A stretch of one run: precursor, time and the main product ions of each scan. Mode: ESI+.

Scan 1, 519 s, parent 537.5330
strong (>30%): 282.265
medium (5-30%): 281.280 283.268 299.293 300.295

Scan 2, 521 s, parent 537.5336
strong (>30%): 282.265
medium (5-30%): 281.281 283.268 299.292
weak (<5%): 300.296

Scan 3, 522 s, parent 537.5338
strong (>30%): 282.265
medium (5-30%): 281.282 283.268 299.293

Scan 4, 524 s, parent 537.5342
strong (>30%): 282.265
medium (5-30%): 256.249 281.279 283.268 299.292
weak (<5%): 284.291 300.299

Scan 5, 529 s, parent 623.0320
strong (>30%): 540.005 558.013 623.029
medium (5-30%): 331.942 393.963 413.968 415.967 455.985 475.989 477.984

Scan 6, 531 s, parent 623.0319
strong (>30%): 477.985 540.004 558.016 623.031
medium (5-30%): 331.945 393.963 413.970 455.983 475.988 541.005

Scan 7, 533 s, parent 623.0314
strong (>30%): 477.986 540.004 558.015 623.032
medium (5-30%): 331.941 393.963 413.973 415.964 455.983 475.994

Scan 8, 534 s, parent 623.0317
strong (>30%): 477.984 540.004 558.016 623.030
medium (5-30%): 393.965 413.972 415.968 455.981 475.987 541.003

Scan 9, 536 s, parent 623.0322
strong (>30%): 477.983 540.003 558.016 623.030
medium (5-30%): 331.942 393.963 413.968 455.980 475.989 541.007

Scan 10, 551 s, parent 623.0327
strong (>30%): 477.984 540.004 558.013 623.032
medium (5-30%): 331.942 393.961 413.972 415.965 455.982 475.990

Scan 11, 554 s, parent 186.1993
strong (>30%): 186.199
medium (5-30%): 74.059 142.133 156.147

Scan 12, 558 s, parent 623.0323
strong (>30%): 477.985 540.005 558.015 623.031
medium (5-30%): 331.942 393.963 413.972 415.966 455.982 475.990

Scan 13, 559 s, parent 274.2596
strong (>30%): 274.259
medium (5-30%): 88.041 106.053 230.123 254.228 256.249 257.252

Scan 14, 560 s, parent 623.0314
strong (>30%): 477.985 540.003 623.032
medium (5-30%): 331.943 393.964 413.972 415.967 455.983 475.987 558.016

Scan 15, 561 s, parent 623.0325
strong (>30%): 477.984 540.004 558.015 623.032
medium (5-30%): 351.949 393.963 413.971 415.966 455.982 475.990

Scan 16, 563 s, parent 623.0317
strong (>30%): 477.984 540.004 558.015 623.031
medium (5-30%): 331.943 393.963 413.971 415.965 455.982 475.989

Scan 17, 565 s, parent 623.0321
strong (>30%): 477.985 540.003 558.015 623.032
medium (5-30%): 331.944 393.962 413.970 415.966 455.983 475.990

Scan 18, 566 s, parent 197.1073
strong (>30%): 72.898 132.930 142.927 150.943
medium (5-30%): 114.916 116.942 152.943 154.047 155.948 168.956

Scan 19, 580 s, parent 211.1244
strong (>30%): 70.027 98.026 114.060 138.100 154.047 183.128 211.124
medium (5-30%): 130.973 164.960 197.107

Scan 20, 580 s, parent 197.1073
strong (>30%): 70.026 72.898 124.083 132.930 142.927 150.942 154.048
medium (5-30%): 98.026 98.941 197.108

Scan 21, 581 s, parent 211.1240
strong (>30%): 70.026 98.026 138.100 154.047 183.125 211.123
medium (5-30%): 86.062 92.986 114.059 155.127

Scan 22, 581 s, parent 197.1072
strong (>30%): 70.026 98.026 124.082 132.930 150.943 154.048
medium (5-30%): 70.920 72.899 169.109 197.106

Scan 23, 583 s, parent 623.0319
strong (>30%): 477.985 540.003 558.015 623.030
medium (5-30%): 331.942 393.963 413.969 415.966 455.982 475.989

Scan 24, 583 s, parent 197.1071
strong (>30%): 124.083 132.930 142.926 150.943 154.048
medium (5-30%): 70.026 70.919 72.898 98.026 197.107

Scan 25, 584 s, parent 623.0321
strong (>30%): 477.985 540.003 558.014 623.031
medium (5-30%): 331.943 393.963 413.970 415.965 455.983 475.989

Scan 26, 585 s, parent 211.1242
strong (>30%): 70.027 86.060 98.026 114.059 122.993 138.100 154.048 183.126 211.123
medium (5-30%): 153.039

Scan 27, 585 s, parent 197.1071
strong (>30%): 70.026 72.898 98.026 124.083 132.930 150.942 154.048 169.109
medium (5-30%): 153.040 197.107

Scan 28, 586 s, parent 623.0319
strong (>30%): 477.984 540.003 558.015 623.031
medium (5-30%): 331.943 393.962 413.969 415.965 455.982 475.988

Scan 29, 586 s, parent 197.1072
strong (>30%): 70.027 72.899 98.027 124.082 132.929 150.942 154.047 169.110 197.106
medium (5-30%): 155.949

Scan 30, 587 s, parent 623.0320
strong (>30%): 477.985 540.004 558.015 623.031
medium (5-30%): 331.943 393.963 413.971 415.965 455.983 475.989

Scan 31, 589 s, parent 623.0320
strong (>30%): 477.985 540.003 558.014 623.031
medium (5-30%): 331.943 393.963 413.970 415.965 455.983 475.989

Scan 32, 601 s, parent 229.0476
strong (>30%): 122.994 124.989 134.995 136.990
medium (5-30%): 104.981 106.976 116.981 155.005 161.015 209.040

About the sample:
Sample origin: Staphylococcus sp.
Mass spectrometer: impact HD
Run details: setting: human skin isolate; material: culture extract of skin isolate; medium: TSB; extract: SPE HLB, 100% MeOH elution
Data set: Human Skin Microbiome Isolates
